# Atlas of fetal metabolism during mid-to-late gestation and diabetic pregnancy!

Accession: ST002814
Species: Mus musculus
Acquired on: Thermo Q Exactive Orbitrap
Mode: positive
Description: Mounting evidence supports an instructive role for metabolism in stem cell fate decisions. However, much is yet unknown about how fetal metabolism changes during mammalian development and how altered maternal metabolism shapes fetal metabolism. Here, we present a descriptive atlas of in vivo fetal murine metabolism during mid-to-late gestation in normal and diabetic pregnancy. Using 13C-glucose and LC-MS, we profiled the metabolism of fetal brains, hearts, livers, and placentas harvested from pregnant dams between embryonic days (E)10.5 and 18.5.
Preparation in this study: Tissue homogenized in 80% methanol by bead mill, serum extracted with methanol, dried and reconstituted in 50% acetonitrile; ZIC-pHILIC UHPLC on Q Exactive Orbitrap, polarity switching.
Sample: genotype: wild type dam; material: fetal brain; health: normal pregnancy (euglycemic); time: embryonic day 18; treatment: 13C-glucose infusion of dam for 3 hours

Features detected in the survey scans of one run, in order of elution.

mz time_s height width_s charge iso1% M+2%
307.043 298 1.2e5 25 1 13 -
187.108 298 1.1e5 35 - - -
338.137 298 9.7e4 22 - - -
118.069 298 8.9e4 57 - - -
151.055 298 6.5e4 29 - - -
388.189 298 6.0e4 32 - - -
268.103 298 5.4e4 35 - - -
172.040 298 5.0e4 22 - - -
194.022 298 4.9e4 22 - - -
102.055 298 4.4e4 38 - - -
204.203 298 3.5e4 22 - - -
227.042 298 2.7e4 28 - - -
341.135 298 2.5e4 19 - - -
416.027 298 2.5e4 32 - - -
320.163 298 2.4e4 16 - - -
119.103 298 2.3e4 25 - - -
280.138 298 2.1e4 29 - - -
282.100 298 1.9e4 19 - - -
277.199 298 1.9e4 196 - - -
251.054 298 1.5e4 64 - - -
154.072 298 1.4e4 22 - - -
270.084 298 1.3e4 19 - - -
150.040 301 2.0e5 13 - - -
423.182 301 5.6e4 218 - - -
150.032 301 4.6e4 25 - - -
150.071 301 3.3e4 25 - - -
502.156 301 2.3e4 16 - - -
170.042 301 2.2e4 22 - - -
166.053 301 1.9e4 13 - - -
171.088 301 1.7e4 38 - - -
193.100 301 1.5e4 22 - - -
327.166 301 1.5e4 25 - - -
74.024 301 1.4e4 13 - - -
243.053 305 1.5e5 19 1 12 -
118.104 305 9.5e4 28 - - -
217.118 305 5.5e4 35 - - -
150.083 305 4.1e4 22 - - -
249.060 305 4.0e4 22 - - -
192.097 305 3.8e4 25 - - -
119.093 305 3.1e4 35 - - -
191.102 305 3.1e4 35 - - -
205.172 305 2.8e4 28 - - -
236.112 305 2.5e4 35 - - -
188.042 305 2.2e4 19 - - -
150.046 305 2.2e4 19 - - -
251.123 305 1.9e4 22 - - -
133.015 305 1.7e4 16 - - -
146.165 305 1.7e4 61 - - -
235.092 305 1.3e4 16 - - -
146.060 308 1.7e5 25 - - -
258.108 308 1.4e5 22 - - -
150.108 308 1.3e5 19 - - -
212.126 308 1.1e5 22 - - -
144.081 308 9.8e4 29 - - -
136.043 308 7.5e4 25 - - -
172.060 308 7.2e4 29 - - -
159.091 308 7.1e4 28 - - -
205.087 308 4.9e4 35 - - -
375.202 308 4.7e4 19 - - -
205.177 308 4.5e4 28 - - -
354.147 308 3.7e4 19 - - -
154.044 308 3.5e4 177 - - -
227.114 308 3.4e4 38 - - -
173.128 308 3.2e4 70 - - -
419.141 308 2.3e4 19 - - -
130.065 308 2.1e4 41 - - -
212.135 308 2.0e4 19 - - -
354.132 308 2.0e4 19 - - -
336.176 308 2.0e4 19 - - -
371.147 308 1.4e4 16 - - -
317.153 308 1.4e4 25 - - -
213.123 311 1.7e5 73 1 13 -
372.151 311 9.0e4 32 1 20 -
119.016 311 7.5e4 25 - - -
116.107 311 6.6e4 35 - - -
218.113 311 6.3e4 28 - - -
308.160 311 5.4e4 22 - - -
138.072 311 5.0e4 19 - - -
170.060 311 4.9e4 25 - - -
206.094 311 4.3e4 19 - - -
106.050 311 4.2e4 29 - - -
443.228 311 3.0e4 19 - - -
310.175 311 2.5e4 25 - - -
188.098 311 2.5e4 16 - - -
363.141 311 2.3e4 29 - - -
270.145 311 1.9e4 64 - - -
155.045 311 1.9e4 19 - - -
248.112 311 1.8e4 29 - - -
409.171 311 1.7e4 13 - - -
271.094 311 1.6e4 25 - - -
159.076 311 1.2e4 47 - - -
212.129 314 1.6e5 29 - - -
212.062 314 1.6e5 47 - - -
245.160 314 1.2e5 28 - - -
191.055 314 9.5e4 22 - - -
205.064 314 6.4e4 25 - - -
199.063 314 5.3e4 28 - - -
132.066 314 4.5e4 41 - - -
201.087 314 4.3e4 35 - - -
136.021 314 4.3e4 184 - - -
226.074 314 4.0e4 25 - - -
134.100 314 3.9e4 22 - - -
134.076 314 3.3e4 25 - - -
208.081 314 2.7e4 22 - - -
246.133 314 2.5e4 60 - - -
456.103 314 2.4e4 35 - - -
129.066 314 2.2e4 57 - - -
141.113 314 2.1e4 111 - - -
188.003 314 1.9e4 16 - - -
367.142 314 1.8e4 16 - - -
213.159 314 1.7e4 54 - - -
332.184 314 1.7e4 82 - - -
186.124 314 1.7e4 108 - - -
436.207 314 1.4e4 13 - - -
232.118 317 1.7e5 25 1 14 -
114.055 317 4.9e4 28 - - -
426.186 317 2.6e4 19 - - -
261.084 317 2.4e4 16 - - -
406.181 317 2.4e4 38 - - -
221.113 317 2.3e4 22 - - -
104.082 317 2.3e4 54 - - -
335.180 317 1.6e4 13 - - -
254.099 317 1.6e4 16 - - -
246.109 317 1.3e4 22 - - -
189.148 317 1.2e4 47 - - -
180.159 317 1.2e4 31 - - -
304.247 317 1.0e4 28 - - -
332.146 320 2.0e5 16 - - -
212.178 320 1.2e5 51 - - -
261.144 320 9.8e4 28 - - -
266.102 320 8.7e4 25 - - -
279.029 320 8.7e4 19 - - -
327.007 320 6.4e4 38 - - -
201.021 320 5.0e4 16 - - -
322.052 320 4.2e4 22 - - -
201.129 320 3.7e4 16 - - -
325.160 320 3.4e4 32 - - -
483.118 320 3.2e4 16 - - -
261.180 320 3.0e4 25 - - -
138.098 320 2.9e4 25 - - -
527.052 320 2.6e4 16 - - -
512.098 320 2.6e4 22 - - -
257.124 320 2.5e4 28 - - -
308.145 320 2.4e4 19 - - -
182.048 320 2.4e4 19 - - -
538.094 320 2.3e4 28 - - -
420.197 320 2.3e4 57 - - -
104.059 320 2.3e4 60 - - -
501.055 320 2.1e4 16 - - -
184.072 320 2.1e4 28 - - -
190.050 320 2.0e4 67 - - -
134.159 320 1.8e4 31 - - -
169.122 320 1.6e4 44 - - -
616.071 320 1.3e4 16 - - -
224.128 320 1.2e4 28 - - -
194.048 324 2.0e5 28 1 12 -
444.137 324 1.8e5 16 1 18 -
455.180 324 1.1e5 25 1 21 -
212.112 324 8.4e4 32 - - -
239.008 324 8.2e4 25 - - -
371.157 324 7.7e4 19 - - -
188.128 324 7.5e4 32 - - -
204.134 324 7.3e4 22 - - -
245.016 324 7.2e4 31 - - -
301.011 324 7.0e4 25 - - -
445.060 324 6.5e4 22 - - -
295.128 324 4.5e4 25 - - -
162.112 324 4.4e4 28 - - -
215.139 324 3.8e4 63 - - -
645.105 324 3.6e4 19 - - -
119.070 324 3.3e4 19 - - -
232.094 324 2.9e4 25 - - -
382.092 324 2.8e4 16 - - -
412.139 324 2.7e4 12 - - -
197.058 324 2.6e4 44 - - -
409.082 324 2.3e4 12 - - -
101.060 324 2.0e4 12 - - -
287.015 324 2.0e4 16 - - -
429.244 324 1.7e4 19 - - -
146.027 324 1.7e4 47 - - -
509.041 324 1.7e4 12 - - -
215.102 324 1.6e4 28 - - -
326.011 324 1.2e4 19 - - -
212.105 327 1.4e5 38 - - -
212.175 327 1.4e5 28 - - -
212.011 327 1.4e5 29 1 8 -
217.154 327 1.1e5 25 - - -
348.141 327 1.1e5 19 - - -
487.177 327 9.9e4 22 1 20 -
359.184 327 4.2e4 22 - - -
182.102 327 4.0e4 28 - - -
278.134 327 3.7e4 22 - - -
203.102 327 3.6e4 28 - - -
201.126 327 3.6e4 25 - - -
266.123 327 3.3e4 31 - - -
529.218 327 2.8e4 12 - - -
260.069 327 2.7e4 19 - - -
192.086 327 2.6e4 28 - - -
656.146 327 2.4e4 19 - - -
431.064 327 2.1e4 12 - - -
322.161 327 2.1e4 12 - - -
238.128 327 2.0e4 32 - - -
168.065 327 1.6e4 38 - - -
199.169 327 1.5e4 28 - - -
128.071 327 1.4e4 16 - - -
467.042 327 1.3e4 19 - - -
301.150 327 1.3e4 35 - - -
162.022 327 1.2e4 25 - - -
143.107 327 1.2e4 41 - - -
204.086 330 2.0e5 35 - - -
212.084 330 1.5e5 54 - - -
396.108 330 8.9e4 19 - - -
118.103 330 8.3e4 29 - - -
158.045 330 8.2e4 22 - - -
174.149 330 4.5e4 48 - - -
422.104 330 4.2e4 19 - - -
186.076 330 4.1e4 32 - - -
230.102 330 4.1e4 25 - - -
312.165 330 4.0e4 19 - - -
196.097 330 2.8e4 22 - - -
244.117 330 2.5e4 70 - - -
398.166 330 2.1e4 13 - - -
227.069 330 2.0e4 32 - - -
198.123 330 2.0e4 47 - - -
356.217 333 1.4e5 22 1 21 -
212.086 333 1.2e5 38 - - -
292.150 333 1.1e5 19 - - -
339.175 333 9.5e4 22 - - -
130.081 333 6.7e4 9 - - -
197.053 333 4.8e4 25 - - -
118.104 333 4.7e4 13 - - -
130.103 333 3.5e4 19 - - -
216.098 333 3.2e4 19 - - -
244.111 333 2.7e4 22 - - -
104.099 333 2.5e4 38 - - -
404.984 333 2.4e4 35 - - -
334.175 333 2.0e4 13 - - -
260.196 333 2.0e4 44 - - -
500.081 333 1.9e4 16 - - -
408.108 333 1.9e4 13 - - -
230.113 333 1.8e4 25 - - -
133.079 333 1.7e4 44 - - -
294.156 333 1.6e4 13 - - -
104.067 333 1.5e4 19 - - -
130.076 333 1.3e4 13 - - -
112.076 333 1.1e4 13 - - -
351.175 336 8.0e4 19 - - -
304.150 336 7.9e4 19 - - -
245.076 336 7.0e4 25 - - -
373.171 336 5.4e4 19 - - -
252.086 336 5.3e4 22 - - -
266.074 336 5.1e4 32 - - -
288.202 336 4.4e4 32 - - -
378.132 336 4.1e4 29 - - -
238.074 336 3.5e4 22 - - -
212.079 336 3.3e4 54 - - -
176.128 336 2.7e4 64 - - -
353.191 336 2.4e4 19 - - -
282.083 336 2.0e4 25 - - -
119.093 336 2.0e4 16 - - -
247.129 336 1.9e4 25 - - -
216.123 336 1.8e4 51 - - -
222.108 336 1.6e4 19 - - -
118.082 339 1.5e5 25 - - -
84.081 339 1.3e5 26 - - -
352.170 339 1.0e5 16 1 17 -
130.125 339 9.5e4 26 - - -
118.090 339 8.1e4 22 - - -
235.092 339 6.2e4 26 - - -
368.217 339 5.6e4 25 - - -
155.010 339 5.3e4 23 - - -
319.113 339 5.2e4 26 - - -
364.170 339 4.8e4 19 - - -
300.191 339 4.7e4 16 - - -
130.090 339 4.6e4 19 - - -
130.159 339 4.6e4 29 - - -
116.144 339 3.3e4 23 - - -
272.089 339 2.8e4 16 - - -
283.032 339 2.6e4 22 - - -
284.170 339 2.5e4 32 - - -
457.190 339 2.5e4 23 - - -
436.191 339 2.3e4 16 - - -
196.063 339 2.3e4 13 - - -
103.051 339 2.1e4 19 - - -
252.118 339 2.1e4 16 - - -
259.165 339 2.0e4 16 - - -
435.208 339 1.9e4 26 - - -
194.102 342 1.9e5 26 1 9 -
152.056 342 1.8e5 32 - - -
118.120 342 1.4e5 25 - - -
257.074 342 7.8e4 22 - - -
118.101 342 7.2e4 19 - - -
244.079 342 6.5e4 35 - - -
130.070 342 5.5e4 29 - - -
273.048 342 3.3e4 19 - - -
177.087 342 3.3e4 26 - - -
478.145 342 2.9e4 23 - - -
172.037 342 2.8e4 19 - - -
81.045 342 2.1e4 29 - - -
145.097 342 2.1e4 22 - - -
162.050 342 1.9e4 19 - - -
233.149 342 1.5e4 22 - - -
117.068 346 1.8e5 13 - - -
316.115 346 7.8e4 19 - - -
167.091 346 6.3e4 23 - - -
240.108 346 5.2e4 32 - - -
180.086 346 1.7e4 29 - - -
245.149 349 1.0e5 23 - - -
337.160 349 6.5e4 29 - - -
786.163 349 5.6e4 23 - - -
267.119 349 4.3e4 16 - - -
350.155 349 4.0e4 23 - - -
290.134 349 2.6e4 13 - - -
354.201 352 1.6e5 28 1 21 -
160.097 352 1.4e5 47 - - -
281.135 352 4.9e4 32 - - -
90.092 352 3.9e4 54 - - -
434.333 352 2.2e4 13 - - -
160.034 355 8.6e4 25 - - -
71.069 355 8.5e4 28 - - -
121.088 355 7.2e4 25 - - -
498.280 355 4.9e4 31 - - -
253.115 355 4.8e4 16 - - -
72.072 355 3.9e4 28 - - -
212.073 355 3.4e4 22 - - -
152.070 355 3.4e4 25 - - -
164.074 355 2.8e4 38 - - -
235.147 355 2.7e4 16 - - -
212.120 355 2.3e4 51 - - -
170.151 355 2.1e4 23 - - -
234.143 358 8.8e4 22 - - -
154.026 358 5.5e4 28 - - -
97.992 358 3.1e4 76 - - -
220.093 358 3.0e4 31 - - -
211.105 358 2.8e4 16 - - -
232.131 358 2.4e4 13 - - -
116.081 362 1.9e5 25 - - -
248.123 362 1.9e5 22 1 19 -
286.175 362 1.1e5 35 1 18 -
284.098 362 8.5e4 31 - - -
309.147 362 7.9e4 28 - - -
244.129 362 5.5e4 28 - - -
182.145 362 5.2e4 31 - - -
306.080 362 3.7e4 22 - - -
115.050 365 1.8e5 25 - - -
117.107 365 1.4e5 22 - - -
219.133 365 1.3e5 31 - - -
297.144 365 1.2e5 19 1 18 -
226.045 365 1.0e5 25 - - -
119.049 365 8.6e4 22 - - -
147.044 365 8.3e4 28 - - -
123.044 365 6.8e4 28 - - -
155.042 365 3.9e4 25 - - -
190.143 365 3.6e4 22 - - -
196.080 365 2.7e4 76 - - -
279.100 365 2.7e4 35 - - -
330.157 365 1.9e4 22 - - -
204.063 368 1.5e5 19 - - -
160.125 368 1.4e5 25 - - -
254.123 368 1.4e5 25 - - -
158.092 368 1.1e5 25 - - -
313.151 368 9.3e4 19 - - -
372.083 368 6.7e4 22 - - -
220.037 368 5.8e4 25 - - -
157.097 368 5.4e4 48 - - -
218.102 368 5.2e4 28 - - -
153.075 368 3.1e4 15 - - -
217.118 368 2.5e4 35 - - -
74.097 368 2.1e4 111 - - -
173.081 368 1.8e4 66 - - -
160.188 371 1.8e5 25 - - -
182.015 371 6.6e4 19 - - -
182.054 371 6.0e4 25 - - -
122.066 371 4.9e4 19 - - -
183.078 371 3.6e4 25 - - -
276.066 371 3.5e4 19 - - -
158.118 371 2.5e4 57 - - -
116.089 374 1.9e5 31 - - -
160.160 374 9.0e4 19 - - -
369.212 374 6.0e4 31 - - -
182.107 374 5.8e4 31 - - -
160.147 374 5.4e4 22 - - -
203.102 374 4.7e4 32 - - -
371.112 374 4.0e4 22 - - -
379.170 374 3.3e4 38 - - -
134.045 374 3.0e4 19 - - -
272.079 374 3.0e4 31 - - -
182.048 374 2.0e4 28 - - -
161.130 377 1.4e5 19 - - -
175.058 377 9.1e4 25 - - -
188.035 377 8.7e4 19 - - -
146.070 377 7.1e4 28 - - -
146.111 377 3.7e4 16 - - -
166.086 377 2.6e4 47 - - -
169.133 377 2.2e4 44 - - -
203.139 380 1.9e5 25 - - -
162.126 380 1.3e5 19 - - -
160.139 380 1.3e5 25 - - -
160.105 380 1.1e5 28 - - -
393.168 380 9.6e4 32 - - -
